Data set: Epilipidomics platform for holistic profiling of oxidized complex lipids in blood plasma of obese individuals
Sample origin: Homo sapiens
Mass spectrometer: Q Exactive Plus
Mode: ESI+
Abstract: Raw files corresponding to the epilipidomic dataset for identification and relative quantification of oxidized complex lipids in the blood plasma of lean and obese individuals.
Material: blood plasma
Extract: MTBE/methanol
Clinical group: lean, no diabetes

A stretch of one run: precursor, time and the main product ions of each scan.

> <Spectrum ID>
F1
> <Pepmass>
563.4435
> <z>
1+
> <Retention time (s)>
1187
m/z	INTENSITY %
518.4620	100.0
209.1171	69.6
95.0861	37.7
90.0628	41.1
81.0708	56.6
57.0709	95.9

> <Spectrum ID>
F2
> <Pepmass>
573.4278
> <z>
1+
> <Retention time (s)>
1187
m/z	INTENSITY %
366.2855	5.8
203.5437	5.9
197.5648	5.8
124.2772	6.1
110.4471	5.2
97.7083	10.3
97.7022	13.8
82.8059	5.4
81.0705	6.6
80.8531	6.3
71.5593	100.0
66.0799	6.1
65.3204	5.5

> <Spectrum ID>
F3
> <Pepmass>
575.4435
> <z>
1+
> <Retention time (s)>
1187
m/z	INTENSITY %
525.9020	90.9
358.3030	84.8
288.0205	100.0
221.1860	77.5
95.0863	91.4

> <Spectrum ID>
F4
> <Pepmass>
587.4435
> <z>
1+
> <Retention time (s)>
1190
m/z	INTENSITY %
531.7582	5.6
396.6264	6.8
185.3986	5.1
115.0066	6.5
97.7028	16.3
77.7780	6.0
73.3289	5.2
71.5412	100.0
50.0110	5.1

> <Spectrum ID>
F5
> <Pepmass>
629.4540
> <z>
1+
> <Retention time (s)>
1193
m/z	INTENSITY %
577.6475	91.5
435.2449	95.4
422.7260	99.9
296.2476	100.0
278.2114	91.0
195.0225	81.0
145.8300	86.7
99.8670	82.3
71.0231	83.1
54.9720	84.0

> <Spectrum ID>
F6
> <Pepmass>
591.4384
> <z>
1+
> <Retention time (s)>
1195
m/z	INTENSITY %
556.6940	80.5
538.4582	79.5
349.8768	100.0
166.8033	75.4
106.0165	80.7
95.0865	91.6
81.0702	72.9
69.0706	82.1
55.0550	66.1

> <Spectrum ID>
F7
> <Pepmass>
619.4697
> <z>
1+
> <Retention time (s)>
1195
m/z	INTENSITY %
538.2084	61.0
373.8940	64.7
308.1219	68.9
278.0818	58.3
251.1256	100.0
55.9407	63.4
52.0270	59.5

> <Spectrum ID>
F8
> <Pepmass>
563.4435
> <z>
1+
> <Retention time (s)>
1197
m/z	INTENSITY %
287.0973	50.4
209.1182	85.5
95.0862	75.0
69.0708	68.2
63.0560	42.9
57.0708	100.0

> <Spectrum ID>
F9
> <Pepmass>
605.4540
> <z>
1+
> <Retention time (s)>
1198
m/z	INTENSITY %
369.1967	35.2
180.2334	30.3
112.9626	26.9
95.0860	53.2
81.0707	31.4
71.0863	63.8
67.0552	49.8
57.0708	100.0
55.0550	26.6

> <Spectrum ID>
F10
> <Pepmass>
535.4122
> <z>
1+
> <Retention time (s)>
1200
m/z	INTENSITY %
220.1764	59.4
174.1140	57.2
167.0679	100.0
97.1019	68.8
69.0706	65.7
52.9921	53.7

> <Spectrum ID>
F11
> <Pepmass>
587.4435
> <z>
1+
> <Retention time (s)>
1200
m/z	INTENSITY %
526.9412	85.7
495.4699	85.6
351.2137	81.5
331.0581	92.1
313.0257	100.0
301.3279	92.3
89.9032	87.4

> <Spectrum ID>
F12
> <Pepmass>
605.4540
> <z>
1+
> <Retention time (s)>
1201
m/z	INTENSITY %
295.7275	40.9
95.1208	40.0
95.0860	59.7
83.0864	66.7
81.0705	47.3
69.0707	100.0
69.0672	41.0
67.0550	91.7
57.0708	70.5
55.0553	49.3

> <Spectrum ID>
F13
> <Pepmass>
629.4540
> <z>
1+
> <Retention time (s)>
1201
m/z	INTENSITY %
431.4735	36.9
373.2833	100.0
298.6997	35.1
271.1712	33.2
253.2918	35.7
224.9070	34.5

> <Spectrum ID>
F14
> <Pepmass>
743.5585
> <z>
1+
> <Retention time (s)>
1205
m/z	INTENSITY %
375.2134	19.9
357.2034	22.2
339.1929	5.4
228.0594	5.8
185.0768	18.1
184.0733	100.0
125.0000	13.2
86.0969	31.3
60.0816	6.5

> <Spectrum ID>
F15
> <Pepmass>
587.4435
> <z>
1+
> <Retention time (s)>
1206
m/z	INTENSITY %
456.3871	97.8
340.2417	100.0
295.7469	84.9
202.8545	76.2
195.1098	81.9
87.9750	71.7
69.0927	76.8

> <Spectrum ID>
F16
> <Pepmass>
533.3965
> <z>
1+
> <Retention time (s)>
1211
m/z	INTENSITY %
517.9517	30.0
263.1637	100.0
143.0160	31.8
106.9967	22.7
101.0171	26.0
88.9643	23.2
73.0290	25.5
57.0707	36.4
55.0189	53.8

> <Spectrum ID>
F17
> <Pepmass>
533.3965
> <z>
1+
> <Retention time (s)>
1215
m/z	INTENSITY %
285.7931	25.4
263.1640	79.3
143.0167	43.9
95.0859	27.3
89.0600	32.5
89.0059	26.0
55.0188	100.0

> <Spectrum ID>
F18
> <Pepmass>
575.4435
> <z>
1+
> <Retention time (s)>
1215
m/z	INTENSITY %
433.1160	43.0
370.3568	58.8
279.1100	39.5
149.1338	51.6
147.1163	55.0
135.1173	49.5
133.1014	51.6
109.1016	81.5
97.1019	70.5
95.0861	87.8
93.0705	75.1
83.0863	57.6
81.0705	100.0
69.0709	55.2
67.0551	53.8
57.0707	77.4
55.0552	40.0

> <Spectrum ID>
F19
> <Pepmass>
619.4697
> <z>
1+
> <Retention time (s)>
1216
m/z	INTENSITY %
284.2674	95.3
283.2623	100.0
102.0474	82.6
64.0713	95.8
59.0231	77.5
53.0748	76.8

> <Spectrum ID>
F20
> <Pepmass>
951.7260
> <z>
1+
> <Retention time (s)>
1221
m/z	INTENSITY %
863.6340	100.0
274.0381	66.8
231.8040	61.8
130.0353	63.2
83.1140	55.3
81.0707	77.5

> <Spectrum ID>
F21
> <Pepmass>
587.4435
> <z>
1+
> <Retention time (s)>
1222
m/z	INTENSITY %
499.5462	7.5
141.3237	5.5
97.7072	21.7
97.7010	11.4
73.9081	6.4
71.5439	100.0
66.1650	5.1
50.2815	4.8

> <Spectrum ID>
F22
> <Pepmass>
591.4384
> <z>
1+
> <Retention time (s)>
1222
m/z	INTENSITY %
518.7098	65.6
511.1116	59.8
420.5002	59.9
356.2249	68.9
219.1715	58.0
95.0861	100.0
81.0706	85.8
71.0861	67.1
69.0703	63.0
67.0553	56.2
55.0552	61.9

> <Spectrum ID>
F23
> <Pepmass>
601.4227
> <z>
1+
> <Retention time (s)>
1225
m/z	INTENSITY %
253.1459	57.6
109.1015	87.6
95.0861	100.0
67.0550	63.8

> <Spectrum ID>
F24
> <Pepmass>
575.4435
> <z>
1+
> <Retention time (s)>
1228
m/z	INTENSITY %
436.8169	36.8
221.7614	38.2
95.0861	71.8
81.0705	100.0
70.0320	31.0
69.0707	75.0
67.0551	63.3
66.0807	35.9
57.0708	63.3

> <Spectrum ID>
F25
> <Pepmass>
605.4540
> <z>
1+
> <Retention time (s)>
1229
m/z	INTENSITY %
507.9995	24.9
507.9084	22.7
237.1086	100.0
141.8299	20.1
103.0561	19.9
97.1016	38.3
95.0865	31.6
83.0864	39.6
71.0863	23.5
69.0707	51.1
57.0709	33.7

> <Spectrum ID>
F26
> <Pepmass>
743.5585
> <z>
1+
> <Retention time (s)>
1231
m/z	INTENSITY %
743.5579	21.1
375.2137	100.0
357.2027	22.9
344.3022	4.7
307.3033	5.9
265.7310	4.5
228.0439	6.7
220.8335	4.9
184.0726	14.5
179.0689	6.1
161.1326	6.3
81.0703	5.1
62.8850	4.4

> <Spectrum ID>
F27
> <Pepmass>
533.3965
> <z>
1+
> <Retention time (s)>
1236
m/z	INTENSITY %
461.1985	66.6
356.9190	53.0
313.0970	66.3
263.1628	100.0
158.8059	63.1
57.0706	54.5
55.0190	72.5

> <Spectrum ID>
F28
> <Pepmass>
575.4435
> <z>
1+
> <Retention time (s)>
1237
m/z	INTENSITY %
434.7577	54.5
279.8016	41.2
185.8036	45.9
149.1317	51.9
95.0862	97.3
81.0705	100.0
81.0235	48.2
69.0707	54.0
67.0552	100.0
59.0899	40.4
57.0708	74.1
55.0551	44.6

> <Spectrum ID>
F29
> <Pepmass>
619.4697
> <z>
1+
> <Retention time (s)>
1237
m/z	INTENSITY %
529.2438	36.5
431.2530	37.3
251.1259	100.0
129.0572	42.3
95.0865	43.0
57.0709	36.8

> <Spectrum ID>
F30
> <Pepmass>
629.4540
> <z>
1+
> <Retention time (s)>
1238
m/z	INTENSITY %
492.9896	100.0
471.1848	94.2
118.1173	85.7
50.9857	81.2

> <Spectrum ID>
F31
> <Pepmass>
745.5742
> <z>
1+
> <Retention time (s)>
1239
m/z	INTENSITY %
185.0770	6.2
184.0733	100.0
125.0000	15.3
104.1075	1.9
98.9846	1.5
87.1004	1.6
86.0970	30.2
81.0706	1.1
71.0737	2.1
60.0816	5.6

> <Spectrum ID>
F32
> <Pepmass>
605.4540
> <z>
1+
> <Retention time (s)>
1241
m/z	INTENSITY %
431.7570	32.3
237.1095	100.0
109.1013	30.5
95.0866	30.7
83.0861	26.0
81.0707	43.5
69.0707	45.3
62.9663	30.8
57.0707	40.4

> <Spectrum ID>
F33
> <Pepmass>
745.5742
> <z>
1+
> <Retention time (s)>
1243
m/z	INTENSITY %
377.2272	3.3
376.2176	2.0
375.2147	2.1
228.0743	1.5
220.0502	1.0
185.0774	6.7
184.0733	100.0
125.0000	16.9
109.1011	1.1
104.1073	1.7
98.9848	2.2
97.1018	1.0
95.0860	1.2
87.1005	2.0
86.0970	30.5
71.0865	1.2
71.0739	1.3
60.0817	4.9
57.0707	1.5

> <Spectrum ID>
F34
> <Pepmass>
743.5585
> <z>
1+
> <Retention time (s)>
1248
m/z	INTENSITY %
743.5574	16.1
378.6794	3.1
375.2139	100.0
357.2034	15.5
313.2499	3.0
228.0787	5.7
191.0669	2.8
184.0727	4.0
179.0677	4.8
149.1303	2.8
147.1165	3.5
146.9816	3.3
142.0796	3.1
107.0857	3.1
104.1073	3.1
95.0862	5.4
93.0707	3.1
86.0970	4.3
83.0859	2.7
81.0702	3.9
57.0709	3.2

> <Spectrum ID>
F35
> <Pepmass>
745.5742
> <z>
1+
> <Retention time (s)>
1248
m/z	INTENSITY %
377.2298	11.8
376.2184	5.8
375.2139	4.2
361.0312	2.3
353.1878	2.2
316.2231	2.4
228.0598	2.6
185.0764	9.6
184.0732	100.0
125.0000	17.1
104.0302	2.2
95.0862	3.0
93.0707	2.7
86.0970	28.2
85.8819	2.2
83.0861	1.9
81.0704	3.0
71.0863	2.3
71.0739	3.2
67.0551	2.6
60.0817	7.0
57.0707	2.4

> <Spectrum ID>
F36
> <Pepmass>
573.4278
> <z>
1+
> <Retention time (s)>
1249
m/z	INTENSITY %
402.8682	7.0
234.8555	6.4
142.9389	6.6
97.7086	15.9
97.7022	11.6
89.6339	5.6
71.5605	100.0
64.6917	5.5
63.6869	5.8
61.2116	6.3
58.6789	5.8

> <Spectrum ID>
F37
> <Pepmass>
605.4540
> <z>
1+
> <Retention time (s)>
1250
m/z	INTENSITY %
334.0848	34.2
237.1098	100.0
104.1064	33.2
95.0863	38.9
93.0706	31.5
85.1022	31.0
73.0097	32.5
56.0873	34.3

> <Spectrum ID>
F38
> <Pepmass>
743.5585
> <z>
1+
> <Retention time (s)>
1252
m/z	INTENSITY %
743.5576	16.7
711.6804	1.9
570.8596	1.7
375.2137	100.0
375.1632	1.7
357.2028	15.6
265.3318	1.8
228.0825	3.2
199.9021	2.1
198.1980	1.8
184.0725	2.2
179.0683	3.2
161.1324	2.6
149.1321	2.6
147.1167	3.8
135.1165	2.2
133.1014	2.4
123.1174	2.0
109.1013	4.7
107.0863	2.9
105.0700	2.5
95.0859	5.8
93.0705	2.8
83.0861	2.4
81.0705	4.8
77.9304	1.9
71.0863	2.1
69.0708	2.9

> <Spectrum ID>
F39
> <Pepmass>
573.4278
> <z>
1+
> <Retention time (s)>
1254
m/z	INTENSITY %
429.8626	6.9
231.9742	6.6
156.3251	6.3
110.6643	7.5
97.7078	15.7
97.7020	12.9
71.5596	100.0
69.0276	6.0
58.1013	5.9
56.6594	5.4

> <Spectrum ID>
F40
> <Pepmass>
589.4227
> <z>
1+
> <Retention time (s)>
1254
m/z	INTENSITY %
392.4308	27.5
319.1534	59.0
311.1275	27.5
221.1149	35.0
193.0131	100.0
90.0973	23.8

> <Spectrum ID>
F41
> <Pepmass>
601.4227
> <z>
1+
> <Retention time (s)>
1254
m/z	INTENSITY %
513.2036	59.4
474.1299	46.4
373.7453	44.2
95.0859	61.3
89.0604	68.6
81.0706	87.3
60.0565	100.0
57.0708	66.5

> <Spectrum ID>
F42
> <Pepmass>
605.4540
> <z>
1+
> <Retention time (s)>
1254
m/z	INTENSITY %
571.5200	40.3
326.3053	59.8
273.2565	40.4
237.1104	100.0
110.8502	35.8
97.1019	44.9
76.8731	37.0
73.0451	36.2
69.0706	54.2
57.0708	55.7

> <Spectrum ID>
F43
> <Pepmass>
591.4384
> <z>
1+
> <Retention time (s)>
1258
m/z	INTENSITY %
207.8818	62.6
109.1010	56.9
95.0859	67.6
83.0862	83.9
81.0706	83.9
71.0863	58.8
69.0706	100.0
57.0706	86.1
55.0550	54.3

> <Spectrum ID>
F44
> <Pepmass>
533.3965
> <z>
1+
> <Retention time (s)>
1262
m/z	INTENSITY %
513.3872	40.6
263.1649	76.7
245.0511	45.0
164.1156	100.0
163.1116	84.3
143.0170	50.1

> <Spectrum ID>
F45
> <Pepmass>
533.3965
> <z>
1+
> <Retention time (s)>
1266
m/z	INTENSITY %
347.0765	39.1
263.1637	92.7
164.1149	100.0
163.1116	94.3
92.9344	29.6
57.0706	43.4
55.0187	34.5

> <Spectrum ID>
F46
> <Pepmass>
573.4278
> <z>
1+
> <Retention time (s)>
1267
m/z	INTENSITY %
542.7145	69.5
191.9080	72.6
83.0103	63.2
81.0705	95.3
71.0862	59.7
67.0551	100.0

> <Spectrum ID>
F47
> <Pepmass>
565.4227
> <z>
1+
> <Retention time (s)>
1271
m/z	INTENSITY %
541.7090	52.4
484.9137	58.4
271.8773	64.2
196.1021	60.7
195.0988	100.0
109.1012	55.9

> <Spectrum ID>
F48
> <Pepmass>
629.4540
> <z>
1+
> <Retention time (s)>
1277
m/z	INTENSITY %
574.4712	86.5
444.7839	100.0
422.7603	82.2
346.1629	83.1

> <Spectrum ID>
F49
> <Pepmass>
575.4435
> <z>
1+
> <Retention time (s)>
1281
m/z	INTENSITY %
446.8905	51.3
348.2618	47.0
188.2314	47.0
164.7924	50.6
95.0863	100.0
81.0705	56.5
74.9138	43.7
67.0549	57.6
66.0692	44.6
51.0312	52.3

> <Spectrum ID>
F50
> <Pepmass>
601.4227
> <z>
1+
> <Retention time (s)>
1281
m/z	INTENSITY %
520.9121	49.5
473.3557	47.8
233.1143	77.0
135.1168	56.1
95.0859	100.0
93.0698	43.9
89.0600	59.2
81.0705	80.2
71.0863	45.8
69.0708	64.1
69.0036	43.8
63.9437	44.2
57.0709	70.8

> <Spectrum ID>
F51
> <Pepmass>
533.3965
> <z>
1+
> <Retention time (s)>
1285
m/z	INTENSITY %
280.3358	19.1
263.1637	42.5
197.2177	16.7
179.1068	31.2
131.8530	18.0
89.0600	26.0
57.0708	100.0
